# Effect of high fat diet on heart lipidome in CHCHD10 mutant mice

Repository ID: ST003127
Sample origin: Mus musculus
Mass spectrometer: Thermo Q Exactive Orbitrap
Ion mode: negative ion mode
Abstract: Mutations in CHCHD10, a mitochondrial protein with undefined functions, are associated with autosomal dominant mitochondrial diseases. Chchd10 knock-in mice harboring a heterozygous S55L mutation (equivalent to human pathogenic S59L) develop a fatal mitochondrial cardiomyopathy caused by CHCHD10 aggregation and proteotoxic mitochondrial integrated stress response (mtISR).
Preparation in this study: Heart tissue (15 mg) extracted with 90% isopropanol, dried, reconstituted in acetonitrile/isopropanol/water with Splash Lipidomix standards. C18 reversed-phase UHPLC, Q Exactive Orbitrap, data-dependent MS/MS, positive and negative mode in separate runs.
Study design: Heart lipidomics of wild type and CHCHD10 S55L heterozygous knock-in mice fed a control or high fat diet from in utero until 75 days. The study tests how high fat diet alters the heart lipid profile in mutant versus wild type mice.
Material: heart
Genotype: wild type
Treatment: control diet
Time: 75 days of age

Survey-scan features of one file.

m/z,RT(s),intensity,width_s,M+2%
864.515,1134,2.4e5,17,-
954.477,1134,1.7e5,9,-
852.516,1134,1.6e5,20,-
216.217,1134,1.5e5,11,-
896.497,1135,4.4e5,16,-
768.109,1135,2.6e5,11,-
303.233,1135,1.7e5,8,-
216.212,1135,1.5e5,10,-
866.468,1135,1.4e5,9,-
215.464,1135,6.2e4,10,-
902.512,1138,2.9e5,18,-
898.604,1138,2.4e5,14,-
766.981,1138,2.0e5,14,-
914.472,1138,1.6e5,13,-
1266.983,1138,1.6e5,20,-
958.566,1138,8.3e4,8,-
283.264,1138,7.2e4,15,-
870.577,1139,5.0e5,14,48
767.082,1139,2.9e5,8,-
915.598,1139,2.5e5,9,-
1540.131,1139,2.4e5,8,-
1466.972,1139,2.1e5,31,-
953.474,1139,1.9e5,14,-
817.557,1140,1.2e5,9,-
220.155,1140,1.0e5,10,-
650.946,1140,1.0e5,6,-
897.596,1141,5.4e5,15,-
846.577,1141,4.1e5,13,-
796.582,1141,3.9e5,8,-
772.593,1141,2.1e5,7,-
861.546,1141,1.9e5,12,-
1566.965,1141,1.0e5,12,-
940.567,1141,9.8e4,8,-
912.467,1141,6.8e4,6,-
214.155,1141,5.5e4,8,-
728.561,1142,8.2e4,8,-
992.584,1142,7.9e4,6,-
903.516,1142,7.3e4,6,-
873.600,1143,5.3e5,10,-
851.519,1143,3.4e5,7,-
592.529,1143,2.3e5,23,-
898.579,1143,1.7e5,20,-
816.556,1143,1.5e5,17,-
886.578,1143,1.4e5,5,-
867.631,1143,1.3e5,13,-
849.583,1143,9.0e4,5,-
906.584,1143,7.1e4,6,-
858.528,1144,4.4e5,10,-
1584.938,1144,2.6e5,9,43
922.581,1144,1.7e5,9,-
1255.716,1144,1.1e5,9,-
1591.153,1144,1.0e5,8,-
709.552,1144,7.7e4,15,-
701.513,1144,6.4e4,5,-
242.176,1144,6.0e4,12,-
936.593,1146,1.4e5,5,-
1532.064,1146,1.3e5,7,-
233.154,1146,1.2e5,8,-
846.615,1146,1.1e5,7,-
821.562,1146,1.1e5,6,-
771.570,1146,1.1e5,8,-
565.509,1146,7.3e4,8,-
235.926,1146,5.3e4,10,-
1555.152,1147,4.2e5,7,-
827.514,1147,2.2e5,7,-
888.625,1147,1.7e5,5,-
1509.072,1147,1.4e5,5,-
815.599,1147,1.2e5,7,-
756.553,1147,7.4e4,8,-
894.622,1148,3.2e5,10,27
826.499,1148,1.7e5,12,-
872.497,1148,1.5e5,6,-
729.587,1148,1.4e5,3,-
878.515,1148,1.3e5,13,-
865.577,1148,1.1e5,7,-
929.624,1148,1.0e5,6,-
635.882,1148,8.1e4,7,-
1280.052,1149,3.5e5,8,47
1586.152,1149,3.0e5,12,-
873.670,1149,1.4e5,5,-
841.644,1149,1.2e5,6,-
1304.051,1149,1.2e5,6,-
1546.107,1149,1.1e5,6,-
1494.090,1150,4.4e5,8,32
764.527,1150,3.3e5,5,-
697.491,1150,1.3e5,6,-
1584.131,1150,1.3e5,10,-
929.474,1150,1.1e5,6,-
762.506,1150,9.2e4,8,-
1540.072,1151,3.6e5,7,-
904.505,1151,3.3e5,12,-
1259.751,1151,3.0e5,17,-
1561.140,1151,2.8e5,10,-
1577.115,1151,2.2e5,7,-
696.491,1151,1.4e5,7,-
210.388,1151,8.0e4,9,-
826.561,1151,6.2e4,10,-
1566.086,1152,4.0e5,13,-
567.511,1152,3.1e5,8,-
1548.091,1152,1.8e5,12,-
1558.918,1152,1.7e5,10,-
1288.055,1152,1.4e5,5,-
1522.148,1152,1.4e5,6,-
888.526,1152,1.4e5,8,-
210.383,1152,6.5e4,12,-
600.896,1152,4.8e4,12,-
1572.075,1154,4.6e5,9,45
1580.102,1154,3.6e5,7,53
910.521,1154,3.3e5,14,-
773.975,1154,2.5e5,12,-
961.626,1154,2.0e5,13,-
1560.134,1154,1.7e5,10,-
634.880,1154,1.6e5,38,-
1502.107,1154,1.6e5,12,-
1585.139,1154,1.5e5,8,-
885.548,1154,1.5e5,16,-
1556.105,1154,1.4e5,7,-
874.471,1154,1.3e5,8,-
1468.892,1154,9.9e4,7,-
818.532,1155,5.8e5,12,-
712.527,1155,2.9e5,12,-
961.478,1155,2.4e5,12,-
860.524,1155,2.2e5,8,-
726.544,1155,1.6e5,8,-
813.538,1155,1.3e5,13,-
919.473,1155,1.3e5,6,-
221.154,1156,1.0e5,14,-
868.550,1156,7.6e4,13,-
840.575,1157,4.4e5,15,-
1133.705,1157,2.5e5,9,-
832.501,1157,1.6e5,13,-
858.583,1157,8.7e4,6,-
301.166,1157,6.5e4,8,-
859.522,1158,5.4e5,16,-
676.514,1158,2.1e5,8,-
932.639,1158,1.5e5,9,-
911.521,1158,1.5e5,10,-
1338.072,1158,8.6e4,5,-
922.580,1158,7.6e4,14,-
297.243,1158,6.4e4,5,-
802.616,1158,5.6e4,10,-
866.589,1159,3.1e5,29,-
816.609,1159,2.6e5,5,-
822.602,1159,1.9e5,7,-
312.172,1159,1.1e5,12,-
848.580,1159,6.0e4,8,-
598.498,1161,5.8e5,9,-
814.595,1161,5.0e5,10,-
866.629,1161,4.3e5,10,-
899.613,1161,3.3e5,8,-
1536.098,1161,2.4e5,9,42
236.105,1161,1.3e5,36,-
807.591,1161,1.3e5,7,-
886.555,1161,1.3e5,7,-
764.525,1161,1.3e5,7,-
862.599,1161,1.1e5,22,-
912.593,1161,9.3e4,5,-
773.530,1161,8.6e4,9,-
814.562,1161,7.1e4,13,-
861.594,1161,6.5e4,7,-
872.594,1162,2.7e5,9,57
562.519,1162,1.7e5,8,-
976.643,1162,1.3e5,5,-
1356.082,1162,1.2e5,8,-
865.578,1162,1.1e5,15,-
828.573,1162,8.8e4,15,-
925.595,1162,8.5e4,13,-
630.514,1162,7.4e4,6,-
633.885,1162,7.0e4,25,-
890.533,1163,1.7e5,12,-
1212.744,1163,9.0e4,10,-
294.179,1163,9.0e4,24,-
1560.099,1164,3.4e5,14,-
850.511,1164,1.8e5,13,-
473.282,1164,1.5e5,26,-
1297.836,1164,1.2e5,10,-
906.533,1164,9.2e4,10,-
848.619,1164,8.5e4,8,-
1173.288,1164,8.1e4,8,-
723.512,1164,8.0e4,12,-
922.513,1165,4.1e5,10,-
1265.810,1165,4.0e5,10,37
1585.100,1165,2.4e5,12,-
791.970,1165,2.2e5,13,-
979.486,1165,1.8e5,10,-
793.158,1165,1.5e5,9,-
1578.146,1165,1.4e5,14,-
938.487,1165,9.3e4,9,-
937.481,1165,8.7e4,15,-
459.327,1165,5.4e4,14,-
762.543,1166,5.6e5,10,-
1571.120,1166,4.7e5,13,24
979.636,1166,1.5e5,10,-
249.978,1166,1.4e5,23,-
940.485,1166,1.4e5,10,51
892.481,1166,1.3e5,9,-
893.609,1166,1.0e5,13,-
877.531,1167,5.2e5,13,-
754.563,1167,3.7e5,15,-
793.126,1167,1.8e5,9,-
